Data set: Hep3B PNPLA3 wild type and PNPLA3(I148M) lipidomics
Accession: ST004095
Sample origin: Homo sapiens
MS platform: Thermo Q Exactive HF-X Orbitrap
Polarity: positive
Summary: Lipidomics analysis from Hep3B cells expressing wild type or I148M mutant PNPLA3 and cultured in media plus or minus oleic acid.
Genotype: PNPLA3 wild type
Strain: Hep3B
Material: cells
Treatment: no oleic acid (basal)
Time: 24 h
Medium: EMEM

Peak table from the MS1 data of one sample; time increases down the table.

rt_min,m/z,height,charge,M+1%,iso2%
12.54,760.7351,3.9e6,1,50,-
12.54,780.0599,2.5e6,-,-,-
12.54,302.7913,1.8e6,-,-,-
12.55,767.7722,5.0e6,-,-,-
12.55,1518.6414,1.6e6,-,-,-
12.57,1578.1486,1.5e6,-,-,-
12.58,651.5345,5.5e6,1,55,-
12.58,760.9711,4.9e6,-,-,-
12.58,728.6042,3.6e6,-,-,-
12.58,1531.6506,3.2e6,-,-,-
12.60,779.5588,2.1e6,-,-,-
12.60,844.5370,1.5e6,-,-,-
12.61,214.3630,4.0e6,-,-,-
12.61,772.0750,2.8e6,-,-,-
12.61,761.4381,2.2e6,-,-,-
12.61,1152.3669,2.0e6,-,-,-
12.63,910.6466,5.6e6,1,48,-
12.63,1532.1531,3.1e6,-,-,-
12.63,824.6159,2.4e6,-,-,-
12.63,1580.1572,1.3e6,-,-,-
12.64,1543.1475,3.5e6,1,81,52
12.64,551.5036,3.3e6,-,-,-
12.64,1151.3634,2.7e6,2,124,-
12.64,313.2733,2.5e6,-,-,-
12.64,761.9645,2.4e6,-,-,-
12.64,765.5997,1.3e6,-,-,-
12.66,1453.1020,3.1e6,-,-,-
12.67,760.4330,3.3e6,-,-,-
12.67,1601.1602,1.6e6,-,-,-
12.67,1164.3708,1.3e6,-,-,-
12.68,1542.1425,2.3e6,-,-,-
12.68,1626.1591,1.1e6,-,-,-
12.70,820.5853,6.4e6,1,47,25
12.70,771.5750,3.0e6,-,-,-
12.70,1569.1631,1.7e6,-,-,-
12.71,750.5438,3.8e6,1,51,-
12.71,790.6129,2.7e6,-,-,-
12.71,865.5790,2.5e6,-,-,-
12.71,760.9894,2.1e6,-,-,-
12.71,799.5440,1.6e6,-,-,-
12.71,761.2019,1.5e6,-,-,-
12.71,788.6501,1.4e6,-,-,-
12.71,838.5568,1.1e6,-,-,-
12.73,882.6064,6.2e6,1,64,-
12.73,815.5624,3.3e6,-,-,-
12.74,1452.1003,3.1e6,-,-,-
12.74,1573.1957,2.4e6,-,-,-
12.74,786.1967,9.6e5,-,-,-
12.76,1436.0679,6.2e6,1,77,48
12.76,809.5870,4.2e6,-,-,-
12.76,798.5405,3.2e6,-,-,-
12.76,214.3653,2.6e6,-,-,-
12.76,1500.0998,1.5e6,1,123,-
12.76,672.5262,7.1e5,-,-,-
12.77,1462.0832,4.8e6,1,111,40
12.77,740.5194,4.6e6,1,48,-
12.79,1531.1467,3.6e6,-,-,-
12.79,1000.9005,2.9e6,1,70,-
12.79,804.6218,1.6e6,-,-,-
12.79,812.5421,1.2e6,-,-,-
12.80,781.5557,1.4e6,-,-,-
12.81,1570.1784,4.9e6,1,113,69
12.81,920.6215,2.4e6,1,56,-
12.81,759.6286,2.0e6,-,-,-
12.81,780.1934,1.7e6,-,-,-
12.81,839.6246,1.2e6,-,-,-
12.81,738.6546,1.1e6,-,-,-
12.84,766.5356,4.1e6,1,57,-
12.84,1488.0967,4.1e6,1,79,50
12.84,1596.1938,2.4e6,1,89,-
12.84,780.5549,2.1e6,-,-,-
12.84,643.5652,1.7e6,-,-,-
12.86,866.5890,5.6e6,1,49,23
12.86,817.3870,1.3e6,-,-,-
12.87,832.5822,4.8e6,1,51,-
12.87,1620.1917,1.0e6,-,-,-
12.87,202.6468,7.6e5,-,-,-
12.89,1486.0818,4.7e6,1,81,-
12.89,864.5752,1.9e6,-,-,-
12.90,1554.1469,7.0e6,1,86,46
12.90,537.5352,1.4e6,-,-,-
12.90,1550.1159,1.4e6,1,92,-
12.92,1502.1175,3.0e6,1,82,-
12.92,768.6838,1.2e6,-,-,-
12.92,632.5689,1.1e6,-,-,-
12.93,774.8154,6.4e6,-,-,-
12.93,762.3674,6.4e6,-,-,-
12.93,1005.8554,2.6e6,1,65,-
12.93,768.1662,2.1e6,1,46,-
12.93,803.8996,1.3e6,-,-,-
12.93,1582.1596,1.0e6,-,-,-
12.95,768.3742,1.5e6,-,-,-
12.95,1916.3895,1.3e6,2,171,-
12.95,783.6374,9.9e5,-,-,-
12.95,1930.8775,9.8e5,-,-,-
12.96,579.5351,4.9e6,1,41,-
12.96,631.5654,2.1e6,-,-,-
12.96,1932.3748,1.5e6,-,-,-
12.96,1561.1069,1.4e6,-,-,-
12.96,1537.2226,1.2e6,-,-,-
